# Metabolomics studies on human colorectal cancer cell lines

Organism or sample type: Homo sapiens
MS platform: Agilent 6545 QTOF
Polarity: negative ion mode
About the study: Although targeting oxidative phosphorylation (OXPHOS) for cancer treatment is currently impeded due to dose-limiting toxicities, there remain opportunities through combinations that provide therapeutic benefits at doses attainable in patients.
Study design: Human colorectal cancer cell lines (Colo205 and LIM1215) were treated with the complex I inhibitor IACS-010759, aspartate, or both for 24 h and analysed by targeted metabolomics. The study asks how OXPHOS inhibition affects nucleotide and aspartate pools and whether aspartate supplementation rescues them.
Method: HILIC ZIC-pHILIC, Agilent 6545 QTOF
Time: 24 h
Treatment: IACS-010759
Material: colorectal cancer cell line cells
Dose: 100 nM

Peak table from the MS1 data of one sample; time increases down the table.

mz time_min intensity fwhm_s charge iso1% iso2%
113.060 12.95 7.9e3 36 - - -
374.115 12.95 3.7e3 19 - - -
113.074 12.97 4.1e3 38 - - -
247.455 12.97 2.5e3 6 - - -
250.978 12.97 2.3e3 44 - - -
429.154 12.98 2.8e3 20 - - -
418.099 13.00 4.2e3 34 - - -
281.003 13.00 3.6e3 60 - - -
172.086 13.01 7.5e3 21 - - -
394.998 13.01 4.1e3 20 - - -
377.047 13.01 3.8e3 26 - - -
258.940 13.02 3.2e3 130 - - -
1005.008 13.02 2.5e3 711 - - -
225.064 13.03 6.9e3 25 - - -
225.083 13.03 3.6e3 26 - - -
204.086 13.05 6.9e3 26 - - -
245.004 13.07 2.3e3 36 - - -
265.056 13.08 2.5e3 26 - - -
193.036 13.08 2.5e3 5 - - -
120.053 13.09 5.1e3 12 - - -
435.106 13.09 4.6e3 6 - - -
295.002 13.09 2.9e3 53 - - -
204.103 13.10 3.4e3 29 - - -
247.455 13.10 2.4e3 3 - - -
331.025 13.10 2.3e3 9 - - -
231.106 13.11 2.5e3 18 - - -
187.097 13.14 4.7e3 22 - - -
158.028 13.14 2.3e3 23 - - -
289.092 13.14 2.1e3 18 - - -
352.098 13.15 6.7e3 10 - - -
231.087 13.16 4.5e3 20 - - -
189.035 13.16 2.8e3 21 - - -
113.036 13.17 7.0e3 19 - - -
366.020 13.18 4.0e3 30 - - -
242.103 13.18 2.1e3 32 - - -
344.065 13.19 2.2e3 20 - - -
784.148 13.21 3.2e3 18 1 35 -
252.034 13.21 3.1e3 56 - - -
201.077 13.23 3.3e3 21 - - -
283.078 13.23 2.4e3 24 - - -
330.986 13.24 5.4e3 21 - - -
435.106 13.24 5.3e3 44 - - -
108.020 13.24 2.2e3 27 - - -
235.972 13.25 3.2e3 93 - - -
133.992 13.25 2.1e3 96 - - -
365.998 13.26 8.1e3 28 1 23 -
219.098 13.28 2.3e3 39 - - -
193.036 13.29 2.2e3 5 - - -
352.098 13.30 8.3e3 7 - - -
394.998 13.30 4.1e3 11 - - -
373.083 13.30 2.9e3 164 - - -
198.971 13.32 3.2e3 298 - - -
325.205 13.32 2.5e3 28 - - -
132.938 13.34 2.9e3 72 - - -
170.997 13.35 7.4e3 88 - - -
120.053 13.38 4.9e3 7 - - -
231.004 13.38 3.9e3 102 - - -
544.993 13.39 2.4e3 7 - - -
326.034 13.41 3.0e3 5 - - -
193.051 13.41 2.8e3 20 - - -
603.986 13.42 2.3e3 7 - - -
161.046 13.44 2.4e3 53 - - -
132.923 13.45 4.8e3 149 - - -
326.052 13.47 2.2e3 55 - - -
115.920 13.51 5.3e3 114 - - -
99.045 13.51 4.2e3 25 - - -
135.045 13.52 8.1e3 24 - - -
143.035 13.52 6.3e3 37 - - -
143.049 13.52 3.1e3 41 - - -
135.059 13.53 4.3e3 22 - - -
188.955 13.53 3.0e3 74 - - -
174.956 13.54 4.6e3 34 - - -
331.001 13.54 2.8e3 12 - - -
329.116 13.54 2.1e3 113 - - -
180.038 13.55 4.5e3 24 - - -
444.996 13.57 3.2e3 16 - - -
243.062 13.57 2.1e3 25 - - -
180.053 13.60 2.3e3 14 - - -
247.448 13.61 2.4e3 9 - - -
156.944 13.62 2.4e3 13 - - -
233.923 13.63 3.0e3 11 - - -
311.188 13.63 2.8e3 83 - - -
352.098 13.64 8.3e3 10 1 30 -
206.067 13.64 2.7e3 24 - - -
430.973 13.65 2.4e3 235 - - -
330.979 13.67 5.2e3 375 - - -
166.054 13.69 8.2e3 288 - - -
292.891 13.69 3.0e3 37 - - -
174.971 13.69 3.0e3 3 - - -
208.934 13.69 2.7e3 26 - - -
146.082 13.69 2.2e3 19 - - -
313.930 13.71 6.9e3 72 - - -
173.082 13.71 5.3e3 16 - - -
120.053 13.71 4.7e3 6 - - -
310.901 13.71 2.8e3 47 - - -
288.974 13.72 2.2e3 14 - - -
189.033 13.73 2.9e3 34 - - -
560.899 13.74 9.6e3 45 - - -
313.952 13.74 3.5e3 79 - - -
122.968 13.76 6.7e3 55 - - -
